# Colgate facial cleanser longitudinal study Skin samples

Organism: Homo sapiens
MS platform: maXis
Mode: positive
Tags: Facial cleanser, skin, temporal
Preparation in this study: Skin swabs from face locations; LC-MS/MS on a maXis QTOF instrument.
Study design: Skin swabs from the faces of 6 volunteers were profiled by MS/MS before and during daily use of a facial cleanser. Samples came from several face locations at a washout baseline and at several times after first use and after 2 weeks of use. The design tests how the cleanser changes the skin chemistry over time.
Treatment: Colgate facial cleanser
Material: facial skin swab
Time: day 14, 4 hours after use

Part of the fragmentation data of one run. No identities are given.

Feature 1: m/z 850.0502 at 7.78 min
227.9206,3%; 339.9473,4%; 451.9561,3%; 543.9601,7%; 563.9698,6%; 675.9804,12%; 808.0034,100%; 809.0083,14%; 810.0123,5%; 850.0486,40%

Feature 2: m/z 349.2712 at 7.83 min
110.0626,3%; 141.1262,2%; 169.0880,3%; 199.1714,2%; 276.2729,2%; 283.8715,3%; 311.0078,1%; 333.2823,2%; 346.8598,1%; 347.1851,2%; 347.2571,3%; 347.3164,2%; 349.2701,100%

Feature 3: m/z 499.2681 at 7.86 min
90.0533,4%; 109.1012,4%; 137.0549,5%; 149.1341,4%; 176.1188,4%; 177.0899,6%; 177.1182,3%; 195.0707,5%; 195.1331,4%; 243.2426,4%; 247.1957,3%; 288.0295,3%; 297.2062,6%; 298.2428,3%; 301.1979,4%; 321.1263,4%; 332.2621,4%; 355.2560,3%; 381.2609,10%; 382.2816,6%; 411.2486,4%; 419.3771,9%; 420.3732,9%; 421.3939,3%; 423.2840,3%; 439.3086,6%; 455.1378,4%; 457.1256,8%; 465.3470,3%; 480.4521,6%; 481.4268,4%; 496.3653,3%; 496.4187,3%; 497.2486,5%; 497.3550,17%; 499.2643,100%

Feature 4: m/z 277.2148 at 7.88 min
108.0773,100%; 109.0982,74%; 205.0876,100%; 219.0554,37%; 221.1180,76%

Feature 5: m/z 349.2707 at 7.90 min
157.1198,6%; 207.1048,3%; 227.2135,5%; 249.1807,5%; 273.2514,5%; 291.2664,8%; 309.2724,9%; 313.2710,8%; 333.2823,6%; 347.2570,7%; 349.2677,100%

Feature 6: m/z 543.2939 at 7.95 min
108.0784,5%; 117.0903,10%; 168.0741,4%; 177.0568,5%; 207.2135,4%; 213.1490,6%; 239.1365,4%; 249.1878,4%; 253.2514,8%; 257.1715,3%; 268.1264,5%; 269.1779,5%; 288.1138,4%; 300.3045,4%; 328.2168,3%; 335.1734,2%; 336.1860,5%; 343.3196,5%; 373.2263,5%; 377.2881,4%; 393.3398,4%; 394.3054,3%; 462.5642,2%; 463.3349,2%; 463.4005,23%; 464.3385,2%; 464.4107,4%; 469.3364,3%; 522.4407,5%; 525.4265,5%; 540.3264,4%; 540.3974,2%; 540.4259,4%; 540.5377,3%; 541.3745,6%; 543.2953,100%

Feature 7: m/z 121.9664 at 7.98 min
103.9555,16%; 121.9662,100%

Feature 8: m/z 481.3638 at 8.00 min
89.0644,10%; 94.0718,8%; 95.0834,11%; 133.0887,8%; 137.1298,9%; 139.1451,7%; 141.1656,6%; 144.1001,6%; 171.0960,9%; 173.1555,11%; 188.1469,8%; 190.1556,15%; 191.1064,11%; 209.1595,7%; 211.1400,10%; 213.1107,7%; 215.0401,10%; 223.1312,39%; 224.1319,8%; 239.1522,10%; 242.1338,7%; 291.2117,7%; 297.0817,8%; 311.2957,9%; 312.2979,6%; 359.2818,6%; 421.3261,8%; 435.3213,8%; 441.1743,6%; 463.3963,27%; 464.3973,8%; 465.3516,8%; 479.2791,8%; 479.3340,19%; 479.3652,22%; 481.3640,100%

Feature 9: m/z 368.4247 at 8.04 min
123.0433,3%; 126.0983,3%; 181.1140,1%; 185.1552,3%; 215.0284,3%; 250.2669,3%; 256.0447,4%; 280.0940,1%; 307.1189,2%; 324.3261,12%; 333.2075,2%; 333.2407,2%; 339.3791,2%; 352.2683,4%; 366.3059,2%; 366.3448,2%; 368.4208,100%

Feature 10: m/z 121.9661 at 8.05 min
103.9579,7%; 121.9641,100%

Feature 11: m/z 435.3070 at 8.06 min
99.0429,9%; 125.0165,7%; 151.0953,7%; 215.0211,5%; 235.1918,5%; 270.2443,9%; 279.1896,7%; 329.7754,5%; 336.1828,7%; 375.3571,4%; 377.2098,9%; 377.2476,3%; 380.3301,6%; 394.3075,4%; 396.3520,6%; 416.2496,4%; 419.3416,5%; 433.3309,11%; 433.4452,3%; 435.3075,100%

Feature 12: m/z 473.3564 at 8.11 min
99.0842,9%; 111.0755,10%; 115.0731,19%; 115.1134,27%; 117.0913,100%; 118.0937,17%; 118.9594,6%; 133.0878,12%; 139.1086,10%; 159.0941,5%; 173.1535,82%; 174.1606,8%; 175.1323,94%; 176.1355,16%; 177.0933,9%; 177.1142,6%; 199.1265,19%; 200.1684,7%; 217.1780,7%; 233.1754,46%; 234.1830,9%; 239.1467,7%; 243.1605,8%; 251.1847,8%; 289.2044,7%; 291.2188,14%; 307.1066,8%; 333.1964,10%; 350.2597,7%; 362.3668,6%; 363.1716,12%; 367.2840,9%; 401.2954,5%; 465.3462,9%; 471.1048,7%; 471.3276,20%

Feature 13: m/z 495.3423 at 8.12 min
89.0587,19%; 111.1185,16%; 115.1133,21%; 117.0931,52%; 131.0703,16%; 133.0866,32%; 173.0937,20%; 173.1521,15%; 177.1126,44%; 191.1102,20%; 213.1181,19%; 256.2273,30%; 261.2227,15%; 263.2348,25%; 266.2415,24%; 269.2253,15%; 280.2712,79%; 281.2495,15%; 282.2795,25%; 289.2392,16%; 294.2789,15%; 299.2891,18%; 309.3380,27%; 331.2216,14%; 340.2099,18%; 353.2176,15%; 358.3180,21%; 361.8425,20%; 418.3085,15%; 449.3310,15%; 476.4583,17%; 477.3892,20%; 477.4408,20%; 479.4630,15%; 493.3466,56%; 495.3365,100%

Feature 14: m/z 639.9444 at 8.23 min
89.0597,55%; 101.0617,99%; 117.0959,55%; 133.0846,100%; 156.1120,45%; 162.1175,45%; 171.0936,47%; 177.1088,97%; 178.1245,46%; 189.1288,45%; 195.1017,45%; 221.1377,51%; 265.1585,92%; 267.1852,40%; 277.1591,60%; 295.2071,64%; 320.1812,47%; 333.1798,78%; 337.1051,49%; 341.3399,67%; 353.2367,49%; 375.1922,48%; 387.3213,55%; 403.3850,47%; 422.2522,40%; 451.3420,41%; 579.4971,40%; 613.3505,61%; 621.4923,55%; 623.5041,60%; 631.4124,62%; 637.4391,87%; 638.4401,60%; 639.9488,87%

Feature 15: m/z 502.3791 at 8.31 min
101.0962,14%; 115.1123,54%; 116.1153,8%; 117.0909,100%; 121.1032,4%; 157.1222,5%; 173.1527,53%; 174.1583,8%; 175.1317,72%; 176.1370,9%; 177.1421,4%; 231.1931,3%; 233.1741,26%; 234.1818,7%; 275.2235,4%; 291.2154,20%; 292.2243,5%; 309.2241,6%; 349.2665,4%; 377.2173,4%; 421.2447,5%; 483.3542,4%

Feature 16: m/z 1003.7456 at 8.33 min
101.0976,5%; 115.1123,38%; 117.0916,16%; 159.1374,3%; 173.1545,100%; 174.1600,10%; 175.1333,6%; 177.1487,4%; 191.1657,7%; 231.1959,52%; 232.1998,4%; 233.1752,6%; 233.2022,3%; 247.1927,5%; 249.2083,14%; 289.2384,12%; 291.2147,8%; 307.2469,12%; 308.2536,3%; 347.2704,6%; 348.2758,4%; 349.2572,12%; 405.3192,4%; 407.2936,3%; 423.3349,4%; 481.3567,3%; 483.3377,4%; 998.7075,5%; 999.7083,41%; 1000.7098,33%; 1001.7189,17%; 1003.7444,13%

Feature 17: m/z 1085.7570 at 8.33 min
171.1004,4%; 204.0677,5%; 259.1510,6%; 288.9142,5%; 301.1646,6%; 310.1965,3%; 312.3038,4%; 317.1684,8%; 325.2668,5%; 365.2805,5%; 469.1194,5%; 500.5818,1%; 506.3533,6%; 507.4033,6%; 517.3268,3%; 537.2963,3%; 573.1431,2%; 648.4526,3%; 668.4382,4%; 842.5061,6%; 921.5746,3%; 953.6578,4%; 964.5925,4%; 981.4711,2%; 997.6554,2%; 997.7120,14%; 998.6894,8%; 1014.3338,4%; 1026.7129,3%; 1028.7350,2%; 1083.6500,5%; 1083.6992,6%; 1083.7476,5%; 1083.8318,5%; 1085.7539,100%

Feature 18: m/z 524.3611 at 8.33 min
89.0615,7%; 101.0983,10%; 115.1121,11%; 133.0849,14%; 169.1967,8%; 173.1500,21%; 175.1349,8%; 177.1069,9%; 185.1279,7%; 188.1548,7%; 193.1416,9%; 210.1236,14%; 232.1258,18%; 244.1758,10%; 271.2480,8%; 272.1922,11%; 285.1362,9%; 297.2788,9%; 299.3208,7%; 349.1853,7%; 359.7660,7%; 392.7404,8%; 421.2444,8%; 507.4048,9%; 522.3514,9%; 522.3871,14%; 522.4852,9%; 524.3551,100%

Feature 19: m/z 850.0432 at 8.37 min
87.0469,4%; 226.9108,4%; 241.1069,3%; 245.9399,4%; 248.9178,8%; 273.2541,3%; 276.2016,3%; 277.2109,3%; 299.3012,4%; 299.9273,5%; 320.9191,4%; 328.9532,3%; 348.9720,3%; 359.9411,4%; 393.1558,3%; 447.2849,3%; 469.2982,5%; 503.3297,4%; 543.9511,3%; 655.9865,5%; 675.9684,9%; 693.9888,3%; 695.9963,4%; 808.0009,100%; 809.0061,14%; 810.0270,4%; 847.5840,5%; 847.6283,3%; 850.0402,21%

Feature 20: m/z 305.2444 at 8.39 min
108.0734,13%; 123.1189,14%; 286.2424,7%; 303.1820,8%; 305.2437,100%

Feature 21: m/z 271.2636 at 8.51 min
89.0608,77%; 111.0859,45%; 117.0857,25%; 125.1006,17%; 187.1679,40%; 211.0952,60%; 226.1488,37%; 240.2278,17%; 241.9005,35%; 243.2310,100%; 243.7982,30%; 252.2402,51%

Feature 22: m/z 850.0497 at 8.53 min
227.9285,4%; 228.9076,3%; 244.9286,3%; 245.9362,7%; 267.9889,4%; 299.9244,4%; 319.9305,9%; 429.3266,3%; 431.9499,7%; 451.9561,5%; 452.9593,3%; 523.9625,6%; 525.9475,3%; 543.9649,4%; 544.9786,5%; 583.9895,6%; 593.0449,3%; 655.9720,8%; 675.9849,16%; 676.9816,3%; 696.0142,3%; 808.0023,100%; 809.0156,17%; 850.0499,43%

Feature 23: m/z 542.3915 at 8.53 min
81.0309,16%; 101.0942,16%; 115.1118,72%; 117.0923,39%; 173.1534,100%; 174.1577,25%; 175.1327,32%; 185.1345,21%; 189.1424,7%; 191.1663,14%; 197.1147,7%; 214.1581,22%; 231.1945,43%; 232.1969,7%; 233.1779,29%; 243.1789,10%; 244.1793,6%; 247.1896,9%; 249.2069,9%; 251.1872,12%; 255.1608,12%; 291.2205,6%; 307.2451,9%; 311.2195,9%; 339.2935,10%; 369.2646,13%; 370.2657,7%; 371.2436,17%; 372.2459,6%; 387.2705,9%; 427.3051,10%; 429.2867,21%; 485.3518,9%; 487.3125,7%; 503.3478,6%; 540.4135,10%

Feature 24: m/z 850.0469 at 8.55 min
543.9568,4%; 583.9659,3%; 655.9720,5%; 675.9766,13%; 808.0016,100%; 809.0033,23%; 810.0071,7%; 850.0477,40%

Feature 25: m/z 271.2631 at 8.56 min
82.0756,57%; 99.0854,17%; 113.0912,53%; 163.1498,40%; 193.1206,43%; 195.1407,46%; 210.1116,47%; 211.1008,68%; 224.2042,45%; 229.2175,25%; 230.2127,25%; 243.2291,100%; 244.2275,36%; 268.2683,27%

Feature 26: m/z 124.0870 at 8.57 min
105.9489,1%; 124.0866,100%

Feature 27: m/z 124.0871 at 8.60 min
123.0771,1%; 123.0949,1%; 123.9654,22%; 124.0332,1%; 124.0870,100%

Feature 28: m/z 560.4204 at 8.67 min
99.0808,5%; 101.0957,8%; 115.0761,9%; 115.1121,59%; 116.1153,5%; 117.0913,100%; 118.0946,7%; 159.1370,3%; 173.1539,66%; 174.1566,7%; 175.1333,76%; 176.1373,7%; 231.1959,9%; 233.1752,45%; 234.1795,6%; 291.2170,17%; 292.2201,4%; 349.2595,9%; 407.3020,6%

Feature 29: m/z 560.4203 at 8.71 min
99.0807,7%; 101.0956,12%; 115.0748,15%; 115.1121,68%; 116.1150,6%; 117.0910,100%; 118.0949,8%; 159.1360,4%; 173.1185,4%; 173.1536,82%; 174.1573,7%; 175.1326,77%; 176.1374,6%; 231.1950,10%; 233.1755,53%; 234.1793,7%; 291.2166,22%; 292.2188,5%; 309.2295,4%; 349.2574,11%; 367.2667,3%; 407.2992,5%

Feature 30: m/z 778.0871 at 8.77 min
101.0615,9%; 101.0975,4%; 109.0670,4%; 117.0918,22%; 118.0941,8%; 157.0782,5%; 173.1166,6%; 175.1340,26%; 225.9382,4%; 226.9246,4%; 228.2013,4%; 233.1750,10%; 244.1706,9%; 246.9186,5%; 255.2325,4%; 256.9651,4%; 291.2229,5%; 299.9289,4%; 315.9364,4%; 317.9420,6%; 317.9806,4%; 345.2504,4%; 357.9488,7%; 368.2613,4%; 369.9643,4%; 429.9524,9%; 449.9570,10%; 495.2666,4%; 506.3375,4%; 541.9745,5%; 561.9724,5%; 693.9943,100%; 694.9879,12%; 736.0316,14%; 738.5341,4%; 778.0821,38%

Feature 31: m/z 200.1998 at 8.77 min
169.0410,17%; 178.0057,19%; 178.9605,13%; 182.9548,4%; 200.2029,100%

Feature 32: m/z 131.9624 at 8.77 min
86.0951,19%; 121.9675,100%; 131.9594,9%

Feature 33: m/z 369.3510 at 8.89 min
91.0519,19%; 95.0874,30%; 135.1144,10%; 149.0752,21%; 149.1349,26%; 150.1319,24%; 161.1312,29%; 179.1810,15%; 187.1489,19%; 192.1824,19%; 193.1917,10%; 203.1820,10%; 205.1905,14%; 209.2291,16%; 217.1573,13%; 218.2007,8%; 222.2337,28%; 233.2103,4%; 241.1994,16%; 247.2304,5%; 248.9908,23%; 257.2294,6%; 259.2433,11%; 261.2613,15%; 268.9976,13%; 273.2679,13%; 287.2643,17%; 291.1566,18%; 296.8350,3%; 302.2909,14%; 351.2629,16%; 355.0759,14%; 367.2079,10%; 367.3281,35%; 369.3561,100%

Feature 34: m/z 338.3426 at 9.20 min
97.1012,55%; 181.1622,61%; 184.1746,88%; 234.1703,76%; 235.1330,100%; 251.1579,80%; 256.2553,92%; 261.2521,27%; 279.2651,100%; 291.1992,56%; 303.3018,92%

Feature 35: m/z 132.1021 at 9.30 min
121.9660,100%; 132.0993,11%

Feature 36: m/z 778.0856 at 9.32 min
114.0945,4%; 115.0746,4%; 117.0907,15%; 166.1327,5%; 175.1329,8%; 215.1652,4%; 223.1783,4%; 225.9507,3%; 227.1990,5%; 233.1742,8%; 234.1832,4%; 245.9367,5%; 254.9708,4%; 263.9456,4%; 297.9388,7%; 317.9317,7%; 326.0155,3%; 350.2537,3%; 351.9546,3%; 357.9576,4%; 367.9901,4%; 409.9440,7%; 429.9541,9%; 449.9642,8%; 521.9523,3%; 541.9624,11%; 561.9718,18%; 693.9938,100%; 695.0071,9%; 716.5430,3%; 736.0393,42%; 737.0357,6%; 778.0828,61%

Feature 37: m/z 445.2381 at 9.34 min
174.1024,5%; 213.1553,10%; 257.1332,6%; 357.1799,14%; 359.0305,17%; 385.1482,8%; 399.2128,5%; 399.2399,7%; 400.2361,10%; 425.1659,13%; 443.3351,22%; 445.2392,100%

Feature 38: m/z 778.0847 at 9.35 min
117.0930,7%; 154.0955,3%; 157.1209,5%; 162.9652,3%; 173.1188,5%; 225.9366,4%; 226.9120,3%; 233.1708,7%; 243.9360,4%; 248.9160,6%; 265.0138,5%; 270.2534,4%; 291.2217,5%; 302.9212,3%; 309.1381,4%; 317.9365,11%; 319.9286,3%; 325.0317,5%; 367.1706,3%; 407.3064,3%; 429.9479,4%; 449.9670,11%; 469.9661,3%; 539.9679,3%; 541.5148,4%; 541.9637,4%; 561.9734,13%; 562.9597,4%; 650.4287,3%; 693.9156,4%; 693.9968,100%; 695.0015,11%; 695.9899,4%; 736.0387,23%; 737.0287,3%; 778.0844,28%

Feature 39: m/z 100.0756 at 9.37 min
99.0529,11%; 100.0376,10%; 100.0776,100%; 100.2159,4%; 100.2352,11%

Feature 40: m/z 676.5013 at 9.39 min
101.0961,8%; 115.0750,10%; 115.1119,65%; 116.1156,4%; 117.0910,80%; 118.0958,8%; 159.1415,3%; 173.1536,100%; 174.1549,8%; 175.1326,67%; 176.1359,7%; 231.1947,16%; 233.1739,43%; 234.1768,6%; 289.2376,4%; 291.2172,25%; 349.2601,10%; 407.3003,7%
